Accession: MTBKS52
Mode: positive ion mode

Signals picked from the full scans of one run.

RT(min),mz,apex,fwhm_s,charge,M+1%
17.64,1181.728,2.4e1,3,-,-
17.64,705.838,2.0e1,5,-,-
17.64,871.778,1.9e1,4,-,-
17.64,864.764,1.9e1,9,-,-
17.64,722.756,1.5e1,3,-,-
17.65,647.634,3.7e1,4,-,-
17.65,907.837,2.9e1,5,-,-
17.65,573.506,2.2e1,3,-,-
17.66,1142.730,3.7e1,3,-,-
17.66,526.526,3.3e1,3,-,-
17.66,1113.738,2.5e1,6,-,-
17.66,556.577,2.2e1,5,-,-
17.67,638.656,5.4e1,5,-,-
17.67,585.509,4.0e1,5,-,-
17.67,1215.744,2.7e1,4,-,-
17.67,810.843,2.1e1,5,-,-
17.67,1113.765,2.0e1,8,-,-
17.67,877.857,5.9e1,4,-,-
17.67,401.934,5.4e1,8,-,-
17.67,1246.768,4.7e1,6,-,-
17.67,1149.804,3.9e1,5,-,-
17.67,563.519,3.6e1,4,-,-
17.67,215.122,2.7e1,4,-,-
17.67,1285.763,2.6e1,3,-,-
17.67,730.709,2.2e1,5,-,-
17.67,1216.766,2.2e1,4,-,-
17.67,796.789,2.0e1,5,-,-
17.67,539.545,2.0e1,3,-,-
17.68,938.769,5.7e1,10,-,-
17.68,870.780,5.6e1,10,-,-
17.68,1021.660,5.3e1,3,-,-
17.68,1022.648,4.4e1,15,-,-
17.68,1314.746,4.1e1,6,1,48
17.68,623.638,3.6e1,7,-,-
17.68,1249.701,2.6e1,6,-,-
17.68,523.501,1.9e1,5,-,-
17.68,772.835,1.6e1,6,-,-
17.69,401.941,5.7e1,6,-,-
17.69,1278.712,4.2e1,8,-,-
17.69,700.660,3.4e1,4,-,-
17.70,666.815,5.7e1,11,-,-
17.70,1074.750,4.7e1,7,-,-
17.70,680.674,4.7e1,3,-,-
17.70,1081.807,4.4e1,10,-,-
17.70,1210.719,3.9e1,3,1,41
17.70,1222.748,3.6e1,5,-,-
17.70,940.798,3.2e1,4,-,-
17.70,1353.769,2.9e1,7,-,-
17.70,551.528,2.6e1,3,-,-
17.70,1550.644,2.1e1,5,-,-
17.70,1654.674,1.9e1,4,-,-
17.70,701.681,1.8e1,4,-,-
17.70,1038.698,1.5e1,5,-,-
17.71,678.672,5.7e1,8,-,-
17.71,945.835,5.7e1,7,-,-
17.71,1006.753,5.4e1,10,-,-
17.71,524.517,4.2e1,10,-,-
17.71,614.556,3.6e1,5,-,-
17.71,587.523,3.6e1,12,-,-
17.71,556.570,3.1e1,4,-,-
17.71,909.788,2.9e1,11,-,-
17.71,612.631,2.3e1,7,-,-
17.71,1126.763,1.9e1,4,-,-
17.71,518.458,1.8e1,5,-,-
17.72,822.513,4.2e1,2,-,-
17.72,619.596,3.7e1,5,-,-
17.72,640.596,3.7e1,4,-,-
17.72,716.693,3.5e1,17,-,-
17.72,1149.786,3.3e1,6,-,-
17.72,703.862,3.1e1,7,-,-
17.72,698.661,3.1e1,4,-,-
17.72,1285.780,2.9e1,3,-,-
17.72,773.796,2.8e1,14,-,-
17.72,944.806,2.3e1,3,-,-
17.72,1212.739,1.7e1,5,-,-
17.72,554.559,5.5e1,6,-,-
17.72,877.846,5.5e1,3,-,-
17.72,567.562,5.0e1,11,-,-
17.72,242.925,3.3e1,8,-,-
17.72,530.838,3.0e1,5,-,-
17.72,572.513,2.9e1,6,-,-
17.72,598.825,2.7e1,7,-,-
17.72,520.473,2.2e1,4,-,-
17.72,834.730,1.6e1,5,-,-
17.72,1068.757,1.5e1,3,-,-
17.73,1013.826,5.5e1,10,-,-
17.73,1382.743,3.0e1,8,-,-
17.73,689.652,2.7e1,4,-,-
17.73,691.688,2.4e1,3,-,-
17.73,1008.780,1.8e1,4,-,-
17.73,650.847,1.7e1,5,-,-
17.73,492.450,1.5e1,5,-,-
17.74,537.912,5.9e1,12,-,-
17.74,576.545,5.6e1,11,-,-
17.74,1022.633,4.1e1,5,-,-
17.74,613.541,3.3e1,4,-,-
17.74,1346.692,3.2e1,9,-,-
17.74,530.847,3.1e1,4,-,-
17.74,839.839,2.6e1,4,-,-
17.74,1482.677,2.5e1,7,-,-
